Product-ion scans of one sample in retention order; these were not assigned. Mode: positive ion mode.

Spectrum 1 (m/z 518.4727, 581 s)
mz: 111.1130, 173.1641, 185.1521, 199.1694, 210.0806, 215.0834, 227.2000, 228.1382, 228.2020, 229.2163, 241.2155, 250.2086, 255.2328, 257.2444, 269.2400, 270.2448, 270.3103, 405.3336, 433.9848, 473.3472, 484.3199, 499.4691, 501.4375, 501.4625, 515.3432, 515.3850, 516.3392, 516.4706
int: 207, 192, 238, 353, 215, 154, 999, 138, 146, 277, 277, 123, 146, 146, 238, 184, 177, 138, 154, 154, 154, 238, 138, 200, 361, 169, 146, 254

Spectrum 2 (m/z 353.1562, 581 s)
mz: 115.1223, 175.1351, 176.1274, 221.1331, 267.1339, 311.7066, 315.1900, 350.0639, 351.1789, 351.2181, 353.1555
int: 176, 195, 232, 101, 151, 44, 157, 50, 163, 126, 999

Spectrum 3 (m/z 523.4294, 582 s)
mz: 149.0222, 157.1202, 190.8974, 191.0626, 265.2721, 268.2971, 269.2635, 287.2666, 287.3206, 299.3502, 506.5708, 507.3286, 517.8792, 521.3019, 521.4478, 521.5793, 523.4343
int: 439, 426, 134, 231, 329, 195, 134, 256, 244, 329, 231, 231, 292, 146, 731, 158, 999

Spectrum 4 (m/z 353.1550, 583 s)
mz: 103.0689, 103.0871, 141.1573, 333.2103, 335.1981, 351.1229, 351.2056, 351.2647, 353.1544
int: 74, 183, 160, 137, 183, 80, 280, 131, 999

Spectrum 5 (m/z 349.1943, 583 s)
mz: 83.0478, 113.0358, 113.0594, 196.1388, 235.1242, 281.1430, 293.1594, 346.9373, 347.1562, 349.1968
int: 250, 125, 241, 133, 208, 142, 175, 50, 233, 999

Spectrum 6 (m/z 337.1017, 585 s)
mz: 160.8844, 173.1536, 197.1190, 293.2584, 319.2834, 320.2591, 334.8045, 335.1822, 335.2172, 337.1027
int: 54, 69, 43, 60, 32, 78, 28, 88, 30, 999

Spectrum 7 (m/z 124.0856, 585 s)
mz: 123.0800, 124.0623, 124.0670, 124.0877
int: 102, 106, 74, 999

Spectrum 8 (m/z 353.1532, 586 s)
mz: 115.1095, 134.0885, 155.9293, 209.1206, 218.9147, 238.1018, 329.1152, 333.2067, 335.2966, 351.1781, 351.2176, 353.1545
int: 123, 146, 35, 175, 111, 93, 134, 76, 111, 210, 333, 999

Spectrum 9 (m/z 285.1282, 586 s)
mz: 187.8118, 240.2207, 256.1564, 261.8838, 265.2105, 269.1623, 281.8915, 282.8988, 283.1467, 285.1308
int: 51, 135, 178, 220, 110, 245, 254, 119, 178, 999

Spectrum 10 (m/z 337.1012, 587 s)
mz: 151.0982, 279.1597, 300.1877, 319.2834, 335.1617, 335.1905, 335.2173, 335.2528, 337.1023
int: 45, 31, 64, 66, 69, 66, 57, 43, 999

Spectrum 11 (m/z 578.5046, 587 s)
mz: 99.0770, 173.1589, 183.1012, 199.1710, 201.1743, 227.1971, 233.1743, 236.1361, 241.2198, 255.2234, 269.2113, 269.2543, 272.6959, 282.3230, 283.2707, 284.2704, 308.2285, 324.3743, 351.1267, 354.4033, 365.1610, 429.2766, 465.3485, 560.4739, 575.4519, 576.4723, 576.5276, 578.5109
int: 394, 281, 267, 746, 267, 492, 267, 281, 352, 295, 239, 436, 239, 394, 267, 464, 408, 324, 324, 253, 380, 310, 267, 324, 591, 281, 605, 999

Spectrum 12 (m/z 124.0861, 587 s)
mz: 123.0942, 124.0385, 124.0540, 124.0863
int: 99, 115, 99, 999

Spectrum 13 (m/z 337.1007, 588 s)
mz: 95.0823, 152.0913, 163.1073, 172.0835, 207.0981, 243.8456, 281.0963, 302.1681, 319.2443, 335.0633, 335.2419, 335.2893, 337.1021
int: 60, 58, 100, 66, 55, 42, 39, 47, 29, 50, 34, 50, 999

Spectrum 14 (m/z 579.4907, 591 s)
mz: 95.0823, 101.0952, 116.0795, 138.9984, 163.1506, 164.9158, 173.1512, 175.0324, 191.1562, 205.1568, 227.1948, 228.2045, 239.1139, 241.1012, 254.2794, 255.2361, 261.1657, 265.2560, 284.3092, 305.2187, 306.3191, 337.2029, 365.2943, 505.3392, 565.5330, 576.5038, 577.9296, 579.4960
int: 67, 48, 56, 52, 75, 150, 54, 67, 61, 48, 54, 61, 54, 69, 48, 73, 56, 67, 56, 59, 52, 54, 56, 54, 59, 50, 54, 999

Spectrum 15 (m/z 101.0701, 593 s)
mz: 101.0719, 101.1412
int: 999, 278

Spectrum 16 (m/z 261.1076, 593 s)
mz: 167.1094, 167.1455, 205.0798, 207.1383, 217.1417, 227.1588, 235.1427, 243.1216, 261.1096
int: 200, 152, 224, 208, 232, 224, 200, 256, 999

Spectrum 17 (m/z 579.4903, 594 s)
mz: 87.0382, 102.0827, 117.0858, 133.0919, 164.9193, 166.9164, 173.1563, 175.0957, 175.1431, 189.0174, 190.9168, 206.1392, 219.2096, 233.1710, 243.0098, 255.2266, 284.2861, 295.2432, 311.2569, 336.9653, 337.0786, 381.2804, 410.0586, 485.3507, 564.5473, 564.5601, 576.3461, 579.4943
int: 25, 30, 25, 30, 78, 63, 26, 21, 34, 22, 28, 26, 24, 20, 20, 38, 20, 21, 21, 27, 24, 25, 21, 22, 25, 28, 26, 999

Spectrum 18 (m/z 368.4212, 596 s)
mz: 97.0654, 110.9180, 205.1169, 235.1091, 241.9864, 284.1530, 309.1323, 351.2388, 362.7335, 366.1399, 368.4240
int: 79, 71, 61, 82, 76, 41, 56, 38, 59, 112, 999

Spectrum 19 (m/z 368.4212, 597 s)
mz: 112.1441, 147.0983, 161.1296, 184.8922, 245.0693, 280.1523, 324.3457, 350.2617, 366.1464, 368.4244
int: 14, 61, 43, 45, 54, 50, 43, 63, 70, 999

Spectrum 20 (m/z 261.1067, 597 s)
mz: 126.0070, 145.0068, 161.0816, 164.0702, 164.1059, 175.0588, 175.1115, 178.1632, 181.0000, 189.0851, 189.1242, 220.1660, 233.1376
int: 295, 454, 272, 386, 999, 545, 204, 522, 431, 840, 590, 749, 522

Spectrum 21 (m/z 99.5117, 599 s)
mz: 78.9970, 79.0201, 80.0109, 87.0067, 88.0038, 89.0000, 89.8908, 92.9487, 94.9503, 97.0086, 97.0282, 98.0076
int: 370, 400, 420, 360, 999, 320, 390, 370, 240, 270, 320, 330

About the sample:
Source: Homo sapiens
Acquired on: maXis
Study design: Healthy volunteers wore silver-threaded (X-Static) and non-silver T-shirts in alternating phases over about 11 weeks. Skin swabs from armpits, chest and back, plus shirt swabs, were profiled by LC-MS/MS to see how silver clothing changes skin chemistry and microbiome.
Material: skin swab, armpit
Time: Week 3
Clinical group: healthy
Method: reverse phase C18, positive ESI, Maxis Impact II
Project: Lululemon clothes study
